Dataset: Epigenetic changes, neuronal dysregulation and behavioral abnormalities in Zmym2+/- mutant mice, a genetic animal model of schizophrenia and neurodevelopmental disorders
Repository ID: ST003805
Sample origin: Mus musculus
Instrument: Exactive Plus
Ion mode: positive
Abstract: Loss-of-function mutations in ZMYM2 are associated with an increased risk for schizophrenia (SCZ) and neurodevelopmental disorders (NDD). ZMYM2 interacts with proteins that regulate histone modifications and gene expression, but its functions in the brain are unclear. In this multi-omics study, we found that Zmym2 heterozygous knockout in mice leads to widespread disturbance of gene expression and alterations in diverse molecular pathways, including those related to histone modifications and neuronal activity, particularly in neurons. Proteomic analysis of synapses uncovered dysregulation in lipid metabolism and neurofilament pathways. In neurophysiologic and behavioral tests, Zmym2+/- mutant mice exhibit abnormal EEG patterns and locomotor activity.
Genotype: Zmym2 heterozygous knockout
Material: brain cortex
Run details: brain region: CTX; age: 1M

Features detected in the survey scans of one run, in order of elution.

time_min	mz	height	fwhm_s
5.26	337.271	4.7e5	3
5.26	329.194	1.4e5	3
5.27	347.315	9.3e4	3
5.27	364.342	7.3e4	4
5.28	438.298	6.5e5	3
5.28	385.345	2.7e5	1
5.28	500.214	1.3e5	1
5.28	482.360	1.2e5	3
5.28	485.403	9.6e4	3
5.28	572.418	9.5e4	3
5.28	489.356	7.2e4	12
5.29	548.371	3.4e5	2
5.29	483.223	2.7e5	1
5.29	523.221	2.3e5	2
5.29	583.324	1.9e5	2
5.29	379.321	1.5e5	2
5.29	435.309	1.4e5	2
5.29	596.488	1.0e5	2
5.29	326.305	3.7e5	3
5.29	506.379	2.5e5	1
5.29	419.315	2.5e5	4
5.29	498.415	2.3e5	13
5.29	444.368	1.7e5	2
5.29	430.389	1.7e5	1
5.29	584.452	1.1e5	2
5.30	695.358	4.3e5	4
5.30	422.256	3.1e5	1
5.30	512.431	2.0e5	4
5.30	506.231	2.0e5	1
5.30	388.323	1.9e5	1
5.30	416.239	2.4e5	1
5.31	713.510	6.4e5	3
5.31	989.563	5.1e5	4
5.31	371.238	4.4e5	2
5.31	847.482	2.8e5	5
5.31	659.286	2.0e5	2
5.31	354.337	4.5e5	3
5.31	526.314	4.3e5	3
5.31	685.576	5.2e5	3
5.31	668.347	4.5e5	4
